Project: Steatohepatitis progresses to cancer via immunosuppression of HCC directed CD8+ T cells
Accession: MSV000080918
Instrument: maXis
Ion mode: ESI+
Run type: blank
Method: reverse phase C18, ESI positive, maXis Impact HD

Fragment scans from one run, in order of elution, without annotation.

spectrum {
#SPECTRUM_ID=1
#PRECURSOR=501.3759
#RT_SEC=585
#1 (75.044,66)
#2 (82.072,72)
#3 (153.132,100)
#4 (219.009,59)
#5 (227.179,87)
#6 (308.947,56)
#7 (326.923,46)
#8 (334.851,56)
#9 (343.806,49)
#10 (362.926,49)
#11 (369.178,56)
#12 (394.219,36)
#13 (418.207,56)
#14 (418.284,84)
#15 (429.043,46)
#16 (432.291,46)
#17 (445.854,43)
#18 (454.870,41)
#19 (455.798,41)
#20 (456.913,46)
#21 (460.375,66)
#22 (462.264,82)
#23 (477.242,69)
#24 (481.253,43)
#25 (498.298,90)
#26 (498.431,51)
#27 (498.779,82)
#28 (499.286,33)
#29 (499.422,77)
#30 (501.376,1000)
}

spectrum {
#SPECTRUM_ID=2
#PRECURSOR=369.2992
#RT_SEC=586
#1 (184.176,114)
#2 (202.892,42)
#3 (253.887,114)
#4 (268.264,75)
#5 (280.001,88)
#6 (300.195,91)
#7 (312.938,52)
#8 (317.204,65)
#9 (335.026,88)
#10 (338.903,52)
#11 (339.214,59)
#12 (348.160,95)
#13 (363.001,65)
#14 (369.303,1000)
}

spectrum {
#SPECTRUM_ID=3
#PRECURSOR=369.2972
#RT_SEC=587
#1 (177.126,99)
#2 (184.879,124)
#3 (196.018,94)
#4 (198.874,112)
#5 (205.113,120)
#6 (220.026,124)
#7 (262.915,77)
#8 (277.179,90)
#9 (277.862,69)
#10 (278.740,69)
#11 (282.997,137)
#12 (304.951,90)
#13 (322.225,73)
#14 (324.868,86)
#15 (337.012,77)
#16 (343.939,150)
#17 (359.248,103)
#18 (367.140,86)
#19 (367.332,120)
#20 (369.302,1000)
}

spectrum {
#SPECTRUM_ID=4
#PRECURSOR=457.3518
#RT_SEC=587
#1 (150.982,45)
#2 (177.005,37)
#3 (223.910,63)
#4 (243.123,49)
#5 (252.827,59)
#6 (252.981,75)
#7 (279.097,26)
#8 (281.066,43)
#9 (290.923,49)
#10 (319.173,37)
#11 (321.210,45)
#12 (335.189,59)
#13 (338.967,41)
#14 (342.936,47)
#15 (360.282,77)
#16 (363.065,45)
#17 (363.163,55)
#18 (395.320,49)
#19 (404.310,41)
#20 (416.285,69)
#21 (420.217,53)
#22 (421.230,24)
#23 (425.203,53)
#24 (427.086,24)
#25 (428.353,29)
#26 (434.813,57)
#27 (435.304,55)
#28 (436.999,24)
#29 (439.400,81)
#30 (455.224,39)
#31 (457.348,1000)
}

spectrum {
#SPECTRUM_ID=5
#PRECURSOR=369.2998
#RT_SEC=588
#1 (80.944,51)
#2 (81.068,99)
#3 (93.066,62)
#4 (246.992,68)
#5 (264.190,74)
#6 (264.932,48)
#7 (267.905,42)
#8 (295.944,71)
#9 (303.151,57)
#10 (330.973,65)
#11 (331.213,65)
#12 (338.945,59)
#13 (347.862,45)
#14 (350.129,54)
#15 (355.064,51)
#16 (357.239,51)
#17 (367.163,59)
#18 (367.330,105)
#19 (369.298,1000)
}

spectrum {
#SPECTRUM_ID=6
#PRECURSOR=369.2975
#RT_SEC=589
#1 (85.073,57)
#2 (184.073,63)
#3 (229.055,37)
#4 (251.922,52)
#5 (311.114,75)
#6 (367.172,63)
#7 (369.298,1000)
}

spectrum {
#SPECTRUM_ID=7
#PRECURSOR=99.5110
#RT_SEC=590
#1 (87.001,128)
#2 (88.006,479)
#3 (96.010,1000)
#4 (97.011,724)
}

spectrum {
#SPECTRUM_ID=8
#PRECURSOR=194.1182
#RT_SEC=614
#1 (97.988,58)
#2 (108.981,58)
#3 (135.045,392)
#4 (140.901,65)
#5 (141.969,51)
#6 (148.968,42)
#7 (149.012,49)
#8 (167.970,37)
#9 (168.952,70)
#10 (170.905,44)
#11 (170.985,51)
#12 (194.120,1000)
}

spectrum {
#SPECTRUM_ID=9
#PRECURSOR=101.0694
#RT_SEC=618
#1 (79.020,143)
#2 (94.893,200)
#3 (98.004,291)
#4 (101.068,1000)
}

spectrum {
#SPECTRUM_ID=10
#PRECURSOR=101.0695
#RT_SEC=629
#1 (84.042,89)
#2 (88.015,123)
#3 (91.025,89)
#4 (98.006,139)
#5 (101.069,1000)
}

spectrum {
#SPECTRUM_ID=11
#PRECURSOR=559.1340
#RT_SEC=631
#1 (86.095,38)
#2 (91.059,34)
#3 (175.032,44)
#4 (207.021,66)
#5 (209.027,48)
#6 (223.069,139)
#7 (224.065,47)
#8 (225.038,72)
#9 (225.063,34)
#10 (227.029,31)
#11 (265.020,28)
#12 (265.865,31)
#13 (269.988,29)
#14 (281.060,40)
#15 (284.016,42)
#16 (285.012,75)
#17 (285.945,44)
#18 (299.088,44)
#19 (300.058,76)
#20 (301.061,98)
#21 (313.271,35)
#22 (355.076,28)
#23 (357.075,42)
#24 (362.049,44)
#25 (371.103,32)
#26 (373.099,177)
#27 (374.107,40)
#28 (384.826,32)
#29 (418.975,31)
#30 (419.962,38)
#31 (440.532,41)
#32 (474.136,48)
#33 (481.779,37)
#34 (503.379,34)
#35 (507.020,29)
#36 (559.129,1000)
}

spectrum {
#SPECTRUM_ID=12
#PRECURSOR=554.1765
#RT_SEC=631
#1 (81.068,57)
#2 (85.099,44)
#3 (135.000,44)
#4 (184.077,44)
#5 (191.002,53)
#6 (223.064,346)
#7 (225.044,212)
#8 (227.026,59)
#9 (281.053,101)
#10 (285.016,42)
#11 (297.089,181)
#12 (299.060,93)
#13 (300.064,51)
#14 (300.293,42)
#15 (301.064,68)
#16 (303.024,53)
#17 (313.084,42)
#18 (355.073,231)
#19 (356.065,104)
#20 (357.075,66)
#21 (359.046,75)
#22 (371.103,1000)
#23 (372.100,190)
#24 (373.101,139)
#25 (375.082,57)
#26 (376.825,42)
#27 (384.201,44)
#28 (413.115,42)
#29 (463.233,48)
#30 (508.697,59)
#31 (512.701,48)
#32 (528.220,49)
#33 (528.987,55)
#34 (530.863,55)
#35 (537.011,44)
#36 (552.354,49)
}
